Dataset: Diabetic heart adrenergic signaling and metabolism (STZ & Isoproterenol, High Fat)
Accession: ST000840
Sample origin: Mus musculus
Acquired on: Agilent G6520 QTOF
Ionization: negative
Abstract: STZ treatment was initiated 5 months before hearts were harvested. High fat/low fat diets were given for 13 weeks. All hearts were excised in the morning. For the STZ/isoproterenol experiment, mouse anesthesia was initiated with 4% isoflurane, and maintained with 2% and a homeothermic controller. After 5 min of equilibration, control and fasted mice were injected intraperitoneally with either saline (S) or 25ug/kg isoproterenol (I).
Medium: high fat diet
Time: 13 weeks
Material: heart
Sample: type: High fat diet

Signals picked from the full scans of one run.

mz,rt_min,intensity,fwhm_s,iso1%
353.185,27.26,1.2e3,12,-
330.907,27.26,9.8e2,9,-
309.161,27.28,1.4e3,8,-
523.088,27.28,1.2e3,24,-
134.888,27.28,1.0e3,28,-
253.209,27.28,1.0e3,8,-
279.154,27.29,1.4e3,8,-
383.055,27.29,9.4e2,15,-
253.206,27.31,8.7e2,31,-
311.157,27.33,4.4e3,8,20
466.114,27.33,4.1e3,16,-
323.176,27.33,1.1e3,10,-
775.519,27.33,1.1e3,9,-
260.910,27.33,8.7e2,27,-
303.222,27.34,4.2e3,14,24
327.221,27.34,3.6e3,16,29
359.105,27.34,2.8e3,14,32
241.208,27.34,2.8e3,10,-
349.193,27.36,9.3e2,10,-
116.956,27.39,1.4e3,46,-
337.195,27.39,1.2e3,12,-
325.173,27.41,4.8e3,9,25
409.223,27.41,2.7e3,17,24
596.302,27.41,2.2e3,12,39
329.238,27.41,1.9e3,23,26
307.186,27.41,1.8e3,7,-
305.236,27.41,1.5e3,11,28
569.077,27.41,8.6e2,19,-
828.967,27.42,1.6e3,322,-
580.060,27.42,1.5e3,12,-
628.306,27.42,1.3e3,9,-
381.217,27.42,9.5e2,9,-
463.101,27.42,8.7e2,16,-
599.300,27.44,2.5e3,7,33
307.182,27.44,1.7e3,11,-
433.281,27.44,1.5e3,40,-
446.119,27.44,1.1e3,13,-
543.083,27.46,4.3e3,18,47
524.265,27.46,2.6e3,13,34
487.067,27.46,2.1e3,16,39
466.135,27.46,2.0e3,5,-
581.055,27.46,1.8e3,16,48
485.068,27.46,1.8e3,20,-
467.126,27.46,1.4e3,6,-
462.247,27.46,1.2e3,31,-
447.264,27.46,9.5e2,17,-
326.174,27.46,8.4e2,5,-
579.058,27.47,3.0e3,17,-
339.187,27.47,2.1e3,10,-
593.112,27.47,2.1e3,16,41
427.123,27.47,1.8e3,14,40
700.296,27.47,9.5e2,17,-
351.208,27.49,1.0e3,13,-
709.921,27.51,1.7e3,855,-
321.198,27.51,1.5e3,11,-
699.295,27.52,2.0e3,12,-
777.266,27.52,1.8e3,16,-
307.251,27.52,1.4e3,24,-
379.059,27.52,9.4e2,14,-
556.307,27.54,1.4e3,16,-
474.243,27.54,9.3e2,17,-
269.239,27.56,1.6e3,10,-
531.425,27.56,1.3e3,43,43
311.157,27.56,1.3e3,37,-
194.901,27.57,3.0e3,107,-
945.466,27.57,1.4e3,39,-
435.252,27.57,9.1e2,24,-
778.266,27.57,9.1e2,14,-
926.491,27.57,8.5e2,7,-
395.238,27.59,1.5e3,16,-
176.038,27.59,1.3e3,64,-
583.452,27.59,8.9e2,29,-
693.952,27.59,8.6e2,163,-
871.546,27.61,9.0e2,20,-
486.242,27.61,8.4e2,30,-
937.979,27.62,2.6e3,326,-
176.887,27.62,8.8e2,11,-
949.492,27.64,2.2e3,35,-
227.190,27.64,1.0e3,16,-
233.913,27.66,1.2e3,4,-
534.445,27.66,9.4e2,18,-
653.076,27.67,1.3e3,18,50
395.243,27.67,1.1e3,10,-
779.460,27.67,9.5e2,18,-
309.268,27.69,1.7e3,24,-
116.955,27.71,9.0e2,19,-
197.798,27.71,8.6e2,16,-
802.537,27.71,8.6e2,12,-
533.440,27.74,2.7e3,42,40
233.916,27.74,1.0e3,16,-
393.229,27.77,4.8e3,16,24
248.965,27.77,1.1e3,29,-
950.498,27.79,1.3e3,26,-
293.170,27.79,1.2e3,28,-
774.507,27.79,9.9e2,9,-
282.244,27.79,9.2e2,11,-
585.469,27.79,9.1e2,46,-
419.240,27.81,9.2e2,15,-
479.160,27.84,3.7e3,19,43
603.943,27.84,1.7e3,247,-
391.276,27.84,1.5e3,8,-
838.509,27.84,9.3e2,9,-
913.541,27.86,9.3e2,76,-
973.490,27.89,1.3e3,40,-
584.338,27.92,1.4e3,11,-
419.246,27.92,9.9e2,13,-
116.957,27.94,1.3e3,48,-
289.049,27.94,1.1e3,24,-
437.253,27.96,1.5e3,17,-
442.121,27.96,1.3e3,139,-
897.559,27.96,9.9e2,37,-
534.445,27.97,9.5e2,20,-
911.538,27.99,4.9e3,77,60
461.257,27.99,1.2e3,8,-
972.484,27.99,8.8e2,15,-
907.505,28.00,1.5e3,92,68
959.948,28.00,1.4e3,312,-
282.244,28.00,9.9e2,10,-
480.294,28.02,2.0e3,24,-
332.257,28.02,9.5e2,40,-
325.173,28.02,9.0e2,24,-
285.087,28.04,9.1e2,32,-
623.331,28.05,2.6e3,24,40
971.478,28.07,1.9e3,24,64
577.120,28.07,1.6e3,7,32
967.515,28.07,1.0e3,78,-
485.235,28.07,9.0e2,22,-
857.490,28.09,2.1e3,96,-
282.242,28.09,1.1e3,17,-
575.101,28.09,1.1e3,33,41
943.484,28.10,1.1e3,87,-
649.345,28.10,9.7e2,20,-
369.228,28.10,8.5e2,11,-
831.265,28.10,8.5e2,17,-
589.150,28.12,1.4e3,25,-
681.138,28.12,1.1e3,37,-
539.124,28.12,9.7e2,21,-
889.537,28.14,1.7e3,97,-
461.245,28.14,1.5e3,7,-
802.540,28.14,1.3e3,18,-
465.287,28.14,1.0e3,12,-
380.961,28.14,9.0e2,28,-
773.131,28.15,2.9e3,29,57
535.456,28.15,2.0e3,76,-
262.998,28.17,1.2e3,13,-
938.975,28.17,1.1e3,227,-
367.231,28.19,1.8e3,48,-
776.131,28.19,1.1e3,29,-
462.244,28.22,2.4e3,34,-
589.153,28.22,2.1e3,11,42
858.493,28.22,8.9e2,95,-
844.535,28.24,1.1e3,33,-
247.035,28.24,1.1e3,48,-
640.194,28.24,1.0e3,19,-
553.178,28.25,1.4e3,20,50
777.527,28.27,1.4e3,48,-
369.233,28.27,8.9e2,18,-
951.510,28.29,1.8e3,36,49
462.745,28.29,1.0e3,33,-
557.439,28.29,9.1e2,7,-
846.525,28.30,9.0e2,20,-
679.139,28.30,8.6e2,54,-
856.487,28.34,3.9e3,94,-
924.483,28.34,3.5e3,29,-
289.047,28.34,8.8e2,11,-
837.515,28.37,4.3e3,104,-
461.239,28.37,3.1e3,26,61
253.206,28.39,8.5e2,14,-
247.038,28.40,1.0e3,11,-
681.136,28.40,1.0e3,21,-
284.256,28.42,1.1e3,18,-
945.473,28.44,1.2e3,29,-
765.501,28.44,9.2e2,19,-
793.536,28.44,9.0e2,30,-
897.577,28.45,1.0e3,5,-
475.254,28.45,8.5e2,19,-
282.240,28.47,9.8e2,24,-
1185.702,28.50,3.2e3,124,-
536.458,28.50,9.4e2,45,-
780.470,28.50,9.2e2,44,-
422.229,28.52,9.7e2,11,-
742.517,28.54,1.6e3,73,-
749.505,28.55,2.3e3,125,-
1186.706,28.55,2.2e3,139,82
194.902,28.55,1.2e3,8,-
367.232,28.57,1.9e3,30,-
777.526,28.57,1.4e3,35,-
392.279,28.59,8.5e2,21,-
257.915,28.60,1.2e3,97,-
846.517,28.60,1.0e3,18,-
848.523,28.64,8.6e2,24,-
391.275,28.65,2.3e3,80,-
592.345,28.67,1.7e3,155,-
698.156,28.67,1.5e3,36,-
872.510,28.67,9.7e2,11,-
696.158,28.68,2.5e3,38,-
593.351,28.68,1.1e3,61,-
661.182,28.68,1.1e3,34,-
820.546,28.68,1.0e3,17,56
331.256,28.72,4.8e3,74,-
443.225,28.72,8.4e2,26,-
445.216,28.73,8.5e2,29,-
592.848,28.75,1.3e3,84,-
285.089,28.75,1.0e3,25,-
991.927,28.75,8.6e2,96,-
1112.965,28.75,8.4e2,14,-
695.155,28.77,4.9e3,35,-
697.155,28.77,3.2e3,36,-
369.229,28.77,9.4e2,20,-
820.531,28.78,1.3e3,24,-
659.180,28.80,4.2e3,31,60
748.480,28.80,1.8e3,73,-
194.898,28.80,9.9e2,11,-
332.260,28.82,1.5e3,50,-
803.542,28.82,9.1e2,4,-
853.253,28.83,9.3e2,35,75
907.239,28.85,9.5e2,33,60
673.455,28.85,8.8e2,19,-
709.208,28.87,1.9e3,32,62
673.232,28.90,1.4e3,24,-
742.516,28.92,1.7e3,80,-
282.241,28.93,1.0e3,27,-
674.234,28.93,9.8e2,31,-
777.516,28.97,1.2e3,10,-
743.520,28.97,8.9e2,56,-
802.536,29.02,2.1e3,131,-
795.537,29.02,8.6e2,25,-
248.965,29.03,1.3e3,40,-
766.513,29.03,9.8e2,28,-
801.538,29.05,2.4e3,126,-
284.258,29.07,8.9e2,106,-
819.539,29.12,1.2e3,16,-
327.222,29.17,1.0e3,53,-
285.089,29.18,8.8e2,22,-
563.484,29.20,1.0e3,73,-
443.116,29.23,1.4e3,22,-
247.035,29.23,9.1e2,16,-
462.242,29.25,8.8e2,38,-
777.515,29.27,9.5e2,7,-
821.530,29.27,9.2e2,11,-
833.260,29.28,9.6e2,39,-
991.925,29.30,8.8e2,274,-
768.518,29.36,8.4e2,55,-
330.279,29.41,9.4e2,34,-
285.088,29.43,1.1e3,61,-
289.049,29.51,1.1e3,55,-
769.466,29.51,9.5e2,68,-
803.530,29.51,9.1e2,53,-
389.296,29.53,1.4e3,67,-
275.095,29.53,9.2e2,23,-
259.911,29.58,8.6e2,28,-
248.964,29.60,1.3e3,43,-
794.287,29.63,4.2e3,41,-
820.530,29.66,2.3e3,12,-
282.243,29.66,1.2e3,62,-
275.097,29.66,9.2e2,67,-
777.504,29.68,9.8e2,12,77
832.260,29.70,2.1e3,56,-
866.554,29.71,1.5e3,139,-
443.114,29.71,1.3e3,8,-
832.555,29.73,3.7e3,165,-
848.518,29.73,2.4e3,75,61
443.120,29.73,1.2e3,16,-
233.035,29.73,8.5e2,14,-
831.260,29.75,4.3e3,54,-
329.275,29.75,2.5e3,85,-
796.287,29.75,1.3e3,25,49
830.263,29.76,4.6e3,51,-
779.466,29.78,2.4e3,183,-
833.261,29.78,1.3e3,36,46
795.286,29.80,2.5e3,36,-
865.553,29.85,3.4e3,154,-
833.559,29.86,2.2e3,182,-
289.047,29.88,9.1e2,9,-
846.513,29.90,1.7e3,64,-
777.505,29.90,9.5e2,6,-
227.193,29.91,1.2e3,162,-
586.479,29.93,8.9e2,49,-
995.983,29.94,1.5e3,157,35
430.964,29.96,8.6e2,8,-
813.512,29.98,1.3e3,61,-
443.116,29.99,1.4e3,42,-
289.051,30.04,1.1e3,9,-
814.510,30.04,8.8e2,21,-
407.146,30.06,8.4e2,34,-
812.511,30.08,4.1e3,65,-
849.513,30.08,1.1e3,7,-
233.034,30.08,8.7e2,11,-
780.472,30.09,1.4e3,157,-
673.465,30.09,1.0e3,11,-
256.226,30.13,1.4e3,114,-
777.509,30.13,9.5e2,10,-
593.352,30.13,9.2e2,57,-
247.038,30.14,9.3e2,42,-
208.063,30.16,9.5e2,29,-
284.257,30.18,9.2e2,23,-
777.446,30.19,9.5e2,24,-
802.523,30.21,1.3e3,56,-
289.049,30.23,1.2e3,38,-
938.967,30.23,8.4e2,17,-
519.094,30.24,1.0e3,68,-
407.142,30.31,1.1e3,45,-
777.531,30.34,1.0e3,7,-
801.512,30.34,8.7e2,5,-
769.474,30.36,9.7e2,13,-
645.489,30.38,9.0e2,36,-
550.500,30.39,8.9e2,6,-
849.516,30.41,8.7e2,10,-
257.915,30.43,9.6e2,82,-
847.520,30.44,1.1e3,14,-
777.508,30.44,8.7e2,11,-
847.508,30.51,9.8e2,5,-
766.532,30.53,1.2e3,4,-
890.537,30.54,1.8e3,80,-
233.035,30.54,9.8e2,9,-
284.254,30.54,8.9e2,6,-
232.911,30.59,9.2e2,16,-
593.349,30.59,9.1e2,24,-
443.123,30.61,9.1e2,7,-
784.467,30.62,1.2e3,92,-
822.443,30.64,9.2e2,18,-
778.497,30.64,9.1e2,58,-
808.557,30.66,1.1e3,10,-
745.477,30.69,1.0e3,38,-
211.071,30.71,1.7e3,161,-
738.469,30.71,8.8e2,19,-
289.046,30.72,8.6e2,13,-
208.062,30.72,8.5e2,32,-
777.505,30.74,8.9e2,8,-
700.487,30.79,1.1e3,51,-
442.121,30.82,1.1e3,42,-
769.490,30.89,9.9e2,39,-
938.973,30.91,9.5e2,70,-
777.530,30.91,8.6e2,10,-
247.042,30.92,9.0e2,9,-
791.548,30.94,2.9e3,93,-
285.086,30.96,1.1e3,8,-
644.483,30.97,2.6e3,86,41
198.946,30.97,1.1e3,47,-
227.192,30.97,1.0e3,82,-
620.579,30.99,8.9e2,109,-
777.518,31.06,9.5e2,11,-
751.521,31.11,1.5e3,130,41
253.207,31.12,9.3e2,23,-
391.278,31.14,8.6e2,5,-
289.047,31.16,1.2e3,24,-
900.544,31.16,9.8e2,34,-
765.511,31.17,2.9e3,123,-
862.519,31.17,9.7e2,7,-
259.911,31.19,1.1e3,13,-
316.869,31.19,1.0e3,86,-
284.257,31.19,9.4e2,82,-
841.554,31.19,8.8e2,34,-
824.521,31.21,3.4e3,71,-
899.541,31.22,1.4e3,65,-
726.519,31.22,8.7e2,13,-
442.119,31.24,1.2e3,35,-
767.538,31.24,1.1e3,78,-
862.532,31.25,1.2e3,29,-
825.525,31.27,1.9e3,72,-
247.037,31.27,1.1e3,21,-
479.161,31.29,1.0e3,102,-
282.245,31.29,9.5e2,7,-
848.521,31.37,1.5e3,31,-
587.482,31.40,1.1e3,102,-
588.480,31.40,1.1e3,86,-
592.345,31.40,9.9e2,24,-
176.038,31.42,1.7e3,228,-
443.117,31.42,1.4e3,65,-
873.566,31.42,8.8e2,15,-
256.229,31.45,1.1e3,9,-
778.514,31.45,1.0e3,43,-
136.931,31.45,9.9e2,39,-
732.507,31.47,1.4e3,41,-
407.143,31.47,1.1e3,64,-
601.216,31.50,8.8e2,66,-
550.504,31.52,1.7e3,112,40
817.572,31.55,9.6e2,43,-
745.481,31.55,8.7e2,28,-
670.511,31.57,9.8e2,20,-
1023.333,31.64,1.5e3,63,77
586.479,31.65,2.5e3,110,-
779.473,31.65,1.3e3,14,-
289.049,31.65,9.6e2,32,-
778.514,31.69,8.7e2,8,-
198.947,31.74,1.1e3,50,-
208.063,31.75,1.0e3,36,-
745.453,31.75,9.5e2,14,-
759.546,31.77,1.4e3,115,-
1025.333,31.79,1.2e3,61,-
849.525,31.79,8.5e2,21,-
770.513,31.80,1.3e3,43,44
915.563,31.80,1.3e3,51,-
804.460,31.80,9.3e2,16,-
745.478,31.82,1.0e3,8,-
232.993,31.82,8.7e2,21,-
890.526,31.82,8.5e2,7,-
733.509,31.84,8.5e2,11,-
854.558,31.85,8.8e2,25,63
275.097,31.88,9.5e2,59,-
